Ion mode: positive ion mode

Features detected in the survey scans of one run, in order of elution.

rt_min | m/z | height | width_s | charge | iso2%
14.44 | 101.504 | 2.0e1 | 12 | - | -
14.44 | 650.634 | 1.3e1 | 8 | - | -
14.45 | 141.983 | 3.9e1 | 8 | - | -
14.45 | 616.576 | 1.9e1 | 5 | - | -
14.45 | 165.982 | 1.7e1 | 4 | - | -
14.45 | 520.489 | 1.3e1 | 3 | - | -
14.45 | 272.092 | 1.2e1 | 4 | - | -
14.45 | 595.591 | 1.2e1 | 6 | - | -
14.46 | 530.459 | 9.9e0 | 3 | - | -
14.47 | 594.580 | 2.0e1 | 10 | - | -
14.47 | 146.979 | 1.1e1 | 4 | - | -
14.48 | 271.087 | 3.0e1 | 3 | - | -
14.48 | 245.879 | 2.7e1 | 6 | - | -
14.48 | 639.103 | 2.2e1 | 5 | - | -
14.48 | 464.407 | 1.5e1 | 5 | - | -
14.48 | 586.546 | 1.1e1 | 3 | - | -
14.48 | 605.562 | 1.0e1 | 4 | - | -
14.49 | 506.247 | 6.1e1 | 4 | - | -
14.49 | 506.463 | 2.3e1 | 5 | - | -
14.49 | 648.615 | 1.6e1 | 5 | 1 | -
14.49 | 454.433 | 1.2e1 | 3 | - | -
14.49 | 526.525 | 1.6e1 | 10 | - | -
14.49 | 592.568 | 1.5e1 | 4 | - | -
14.50 | 270.093 | 6.4e1 | 12 | - | -
14.50 | 223.986 | 4.8e1 | 5 | - | -
14.50 | 548.501 | 2.2e1 | 5 | - | -
14.51 | 467.268 | 2.7e1 | 4 | - | -
14.51 | 271.593 | 1.5e1 | 3 | - | -
14.51 | 687.119 | 1.3e1 | 3 | - | -
14.51 | 631.597 | 1.0e1 | 7 | - | -
14.52 | 141.980 | 4.4e1 | 4 | - | -
14.52 | 778.514 | 3.0e1 | 8 | - | -
14.52 | 534.484 | 2.1e1 | 7 | - | -
14.52 | 244.880 | 1.5e1 | 5 | - | -
14.52 | 501.323 | 1.4e1 | 4 | - | -
14.53 | 566.553 | 2.8e1 | 11 | - | -
14.53 | 520.471 | 2.3e1 | 6 | - | -
14.53 | 484.281 | 1.2e1 | 4 | - | -
14.54 | 508.477 | 2.6e1 | 4 | - | -
14.54 | 522.497 | 2.0e1 | 8 | - | -
